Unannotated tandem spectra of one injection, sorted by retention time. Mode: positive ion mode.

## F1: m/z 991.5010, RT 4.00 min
strong (>30%): 469.1932 568.2616 681.3459 340.1504
medium (5-30%): 293.1495 586.2734 451.1818 269.1133 569.2651 550.2510 358.1609 663.3345 522.2554 810.4208 682.3499 635.3386 487.2036 225.1598 653.3497 540.2660 792.4113 423.1869 699.3563 470.1971 281.1130 287.1235
weak (<5%): 324.2278 342.2024

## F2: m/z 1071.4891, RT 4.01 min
strong (>30%): 473.2246 517.2144 374.1562 356.1455
medium (5-30%): 122.0601 455.2139 374.1199 293.1496 418.1454 622.2717 245.1132 208.1332 245.0775 474.2287 472.2400 489.2198 445.2289 174.0762 427.2186 225.1598 249.1240 289.1035 518.2159 846.4242
weak (<5%): 473.1913 603.2309 229.1188 454.2316

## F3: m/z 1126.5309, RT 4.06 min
strong (>30%): 554.2455 455.1774 553.2620 703.2938 572.2565
medium (5-30%): 326.1350 816.3778 437.1668 293.1497 536.2348 555.2490 122.0601 255.0977 208.1334 473.1886 526.2505 508.2401 571.2724 535.2516 374.2081 456.1813 704.2964 225.1597 721.3062 344.1456 298.1400 573.2601 657.2882

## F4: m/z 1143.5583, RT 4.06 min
strong (>30%): 554.2458 455.1774 703.2938 553.2619 572.2562 816.3777
medium (5-30%): 326.1348 293.1496 536.2352 437.1674 555.2495 526.2496 704.2955 255.0977 721.3045 817.3835 685.2819 473.1887 571.2764 225.1598 122.0601 945.4546 573.2631 456.1801 927.4429 374.2079 208.1334 344.1453

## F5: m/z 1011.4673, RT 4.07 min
strong (>30%): 457.1931 413.2033 122.0601 358.1248 314.1348
medium (5-30%): 293.1497 562.2510 429.1983 185.0922 606.2408 208.1333 412.2195 385.2084 229.0821 458.1967 414.2069 225.1601
weak (<5%): 456.2100 228.1344 374.2077 516.2463 395.1924 249.1235 367.1982 675.3347 563.2534 411.1873 221.1286

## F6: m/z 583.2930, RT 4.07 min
strong (>30%): 293.1627 321.1577 213.1599 185.1650 263.1426
medium (5-30%): 104.0529 294.1338 322.1605 344.2004 322.1296 194.0943 294.1661 299.1787
weak (<5%): 212.1047 214.1635 452.1982 295.1374 186.1686 264.1465 323.1318 229.1186 243.1706 231.1165 215.1390

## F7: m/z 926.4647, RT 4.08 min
strong (>30%): 521.2349 520.2233 422.1675 519.2200 420.1518 421.1555 405.1408
medium (5-30%): 293.1498 291.1089 122.0601 458.2036 634.3201 745.3869 504.2090 493.2407 225.1600 292.1120 522.2381 208.1333 744.3743 403.1245 633.3065 632.3051 377.1447 491.2255 404.1287 294.1547 476.2148

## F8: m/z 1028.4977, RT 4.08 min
strong (>30%): 457.1929 413.2032 122.0601 562.2510 358.1251
medium (5-30%): 293.1497 606.2410 314.1348 429.1991 412.2198 360.1408 458.1955 185.0922 385.2090 208.1335 227.1029 786.4067 225.1598 414.2061 229.0824 228.1343 563.2547
weak (<5%): 374.2077 199.1072 675.3347 249.1236 367.1984 607.2447

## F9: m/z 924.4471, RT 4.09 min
strong (>30%): 519.2202 420.1516
medium (5-30%): 291.1089 743.3733 491.2250 293.1500 520.2235 632.3051 403.1255 225.1602 502.1924 473.2157 263.1138
weak (<5%): 586.2978 501.2094 292.0927 421.1542 614.2952 456.1882 474.1993 208.1334 274.0830 744.3741 324.2280 313.1425 633.3041

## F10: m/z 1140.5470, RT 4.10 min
strong (>30%): 568.2612 469.1935 567.2777 717.3095 340.1507 586.2721
medium (5-30%): 269.1133 830.3936 293.1497 451.1827 550.2500 569.2645 122.0609 358.1612 540.2662 718.3133 470.1965 487.2031 549.2673 374.2077 522.2561 208.1334 423.1881 585.2892 735.3206 831.3961 225.1602
weak (<5%): 671.3030

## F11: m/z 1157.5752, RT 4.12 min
strong (>30%): 568.2613 469.1935 717.3095 567.2777 830.3936 586.2715 340.1507
medium (5-30%): 293.1496 451.1831 550.2507 269.1135 718.3135 569.2654 735.3211 831.3984 585.2896 549.2661 374.2083 122.0602 358.1612 487.2040 699.2992 540.2681 941.4639 225.1603 208.1333 522.2556 470.1968

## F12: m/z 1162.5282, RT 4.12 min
strong (>30%): 676.3320 1144.5203 1162.5283
medium (5-30%): 961.4591 677.3344 1118.4978 1145.5116 1085.4773 495.2583 812.6035
weak (<5%): 256.7394 266.1653 981.4483 856.5569 124.8830 633.0250 331.3607 219.9158 369.7980 367.1443

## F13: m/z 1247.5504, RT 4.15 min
strong (>30%): 594.2048 550.2151 649.2827 293.1136 693.2731 258.1088 465.1624
medium (5-30%): 357.1778 421.1717 577.1800 337.1032 648.3006 293.1496 595.2067 240.0978 208.1336 798.3303 533.1868 621.2861 182.0813 650.2854 374.2067 356.1940 225.1599 354.1297 122.0601 448.1342 665.2768

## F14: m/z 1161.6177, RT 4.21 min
strong (>30%): 853.4791 1117.6256 876.4825 612.3353
medium (5-30%): 1118.6248 750.4146 854.4816 877.4869 756.4604 781.4941 1018.5532 486.2675 590.3296 751.4135 738.4457
weak (<5%): 992.9760 540.3488 700.9095 777.4178 399.9769 679.7889 122.0385

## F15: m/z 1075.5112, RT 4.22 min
strong (>30%): 521.2353 422.1673
medium (5-30%): 520.2522 405.1408 519.2187 670.2834 520.2215 122.0602 493.2412 504.2086 458.2039 522.2390 293.1498 503.2262 420.1518 291.1089 377.1460 208.1334 421.1558
weak (<5%): 485.2148 276.0982 225.1599 357.1808 783.3661 518.2355 476.2126 423.1712 475.2312

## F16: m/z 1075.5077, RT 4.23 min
strong (>30%): 521.2352 519.2186 520.2228 422.1673
medium (5-30%): 420.1515 122.0601 405.1410 670.2830 421.1560 291.1091 520.2531 504.2081 493.2408 293.1497 503.2262 458.2036 522.2385 669.2720 518.2356 292.1124 225.1601 377.1461 208.1333
weak (<5%): 357.1813 485.2145 492.2287 276.0982 403.1251

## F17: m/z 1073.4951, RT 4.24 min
strong (>30%): 519.2197 420.1516
medium (5-30%): 291.1088 518.2359 122.0601 668.2677 520.2241 491.2244 403.1255 293.1496 501.2098
weak (<5%): 263.1143 622.2633 502.1913 208.1333 473.2149 892.4229 421.1570 374.2084 640.2735 274.0824 474.1978 292.0928 781.3485 225.1598 357.1809

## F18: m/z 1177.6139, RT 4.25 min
strong (>30%): 876.4827 869.4724 1133.6213 612.3360 750.4131 1115.6084
medium (5-30%): 851.4631 870.4733 877.4902 1134.6172 486.2664 754.4484 1116.6022 1133.4988 777.4109 1006.5967
weak (<5%): 1177.5999 775.6901 1034.5560 1103.7380 497.3101 580.0793 377.3658 1017.5385 1041.4889 630.6783 334.1410 483.2755

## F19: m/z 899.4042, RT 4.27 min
strong (>30%): 293.1498 450.1875 494.1775 422.1926
medium (5-30%): 674.3401 351.1190 395.1089 462.1873 561.2560 466.1826 208.1335 451.1907 646.3464 563.2721 225.1600 495.1802 404.1822 222.0765 675.3438 294.1529 276.1235 444.1772 607.2615
weak (<5%): 510.2927 448.1721 102.0548 423.1951 140.0709

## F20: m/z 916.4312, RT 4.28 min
strong (>30%): 293.1499 450.1878 494.1773 674.3400
medium (5-30%): 462.1873 422.1927 561.2568 563.2719 351.1198 718.3279 607.2639 225.1602 395.1089 675.3430 646.3464 466.1822 208.1332 294.1528 451.1907 495.1812 656.3253 444.1770 510.2917 324.2278
weak (<5%): 307.2015 448.1720 543.2444 222.0763

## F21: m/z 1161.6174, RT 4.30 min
strong (>30%): 853.4785 1117.6252 876.4828 612.3359
medium (5-30%): 750.4143 1118.6300 854.4810 877.4857 421.1356 756.4612 486.2669 1018.5548 520.2031
weak (<5%): 781.4927 613.3387 608.3403 524.3190 710.4602 751.4192 590.3275 122.0601 835.4644 1000.5391 263.1031 1099.6057 752.4557 626.0758 759.4044

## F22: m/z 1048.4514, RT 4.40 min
strong (>30%): 122.0601 450.1872
medium (5-30%): 494.1774 293.1498 599.2363 449.2035 208.1334 643.2250 351.1191 422.1925
weak (<5%): 466.1832 495.1809 395.1086 451.1914 225.1602 462.1875 123.0634 560.2713 374.2079 823.3885 844.3126 448.1718 493.1936 397.2077

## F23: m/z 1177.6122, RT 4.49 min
strong (>30%): 876.4834 1133.6207 869.4734 612.3358 750.4153 1115.6140
medium (5-30%): 1134.6248 851.4641 877.4847 1116.6079 870.4752 486.2679 613.3387 283.1768 606.3246 1133.5022 772.4563 751.4193
weak (<5%): 1016.5379 754.4515 996.4804 1153.0376 256.7941 583.4929 254.0901 365.0461 185.1616 499.4988

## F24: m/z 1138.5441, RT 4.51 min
strong (>30%): 634.2474 376.1621 733.3162
medium (5-30%): 617.2205 293.1500 505.2047 635.2518 705.3220 348.1672 957.4663 225.1603 377.1456 715.3064 734.3174 599.2087 687.3118 846.3997
weak (<5%): 616.2372 208.1333 349.1510 201.1236 828.3882 377.1660 488.1778 800.3918 359.1352 618.2245

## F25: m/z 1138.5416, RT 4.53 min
strong (>30%): 634.2473 376.1619 733.3156
medium (5-30%): 505.2049 617.2200 635.2513 293.1496 705.3209 715.3064 599.2101 348.1667 377.1456 687.3087 734.3169 957.4681 225.1598
weak (<5%): 616.2354 488.1770 846.3976 208.1332 828.3871 775.3799 565.2434 349.1506 359.1358 377.1662 688.3043

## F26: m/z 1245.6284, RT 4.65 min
strong (>30%): 568.2979 697.3409 473.2248 411.2601 439.2549
medium (5-30%): 796.4094 293.1500 225.1600 679.3286 741.3315 455.2137 344.1821 456.1981 340.2236 698.3442 421.2459 569.3003 540.3026 612.2875 685.3777 572.2941 419.2632 259.0928 198.1125 555.2645 797.4072 368.2199 550.2855

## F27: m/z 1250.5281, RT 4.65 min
strong (>30%): 597.1868 553.1969 652.2655 258.1088 696.2559
medium (5-30%): 468.1443 340.0851 312.0905 293.1502 424.1538 208.1334 357.1785 598.1897 296.0948 122.0602 651.2783 268.1006 580.1609 668.2603 554.2006 697.2547 374.2065 624.2678 801.3128 241.0819
weak (<5%): 356.1941 606.2573 104.0531

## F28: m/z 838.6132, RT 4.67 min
strong (>30%): 397.2814 369.2865
medium (5-30%): 284.1973 398.2844 143.1180
weak (<5%): 370.2891 281.2218 419.2630 171.1132 256.2018 185.1286

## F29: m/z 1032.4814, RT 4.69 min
strong (>30%): 491.2061 408.1686 606.2329 300.1709 624.2434 380.1741 279.1343 509.2159 516.2458 498.2352
medium (5-30%): 629.3310 159.0919 611.3192 272.1755 583.3249 392.2184 492.2100 374.1472 401.2184 601.3362 481.2212 443.2503 383.2075 625.2460 463.2113 240.1001 607.2343 409.1720

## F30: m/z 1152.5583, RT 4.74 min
strong (>30%): 648.2629 390.1776 362.1826 747.3314
medium (5-30%): 519.2202 649.2660 293.1496 719.3365 631.2365 225.1599 208.1334 391.1612 391.1814 971.4816 748.3360 363.1666
weak (<5%): 860.4155 701.3266 729.3210 842.4025 630.2518 814.4099 345.1565 229.1182 140.0706 363.1861 358.1609 201.1234

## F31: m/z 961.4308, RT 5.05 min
strong (>30%): 122.0601 407.1565
medium (5-30%): 556.2041 293.1497 406.1728 528.2091 179.0452
weak (<5%): 379.1618 208.1333 308.0881 408.1591 557.2076 123.0635 780.3534 361.1509 669.2878

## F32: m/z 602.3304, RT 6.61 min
strong (>30%): 299.2583
medium (5-30%): 220.0371 300.2617
weak (<5%): 286.0686 268.0584 133.0858 304.0796

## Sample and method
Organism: Tumebacillus sp. BK434
Mass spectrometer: Q Exactive
Study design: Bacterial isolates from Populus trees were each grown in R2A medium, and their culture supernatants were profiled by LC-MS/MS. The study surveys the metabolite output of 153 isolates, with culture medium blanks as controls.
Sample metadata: material: culture supernatant; method: C18 reverse phase, positive mode, Q Exactive; medium: R2A; extract: methanol-water (1:1); strain: Tumebacillus sp. BK434
Dataset: Populus trees 153 microbial isolates
Accession: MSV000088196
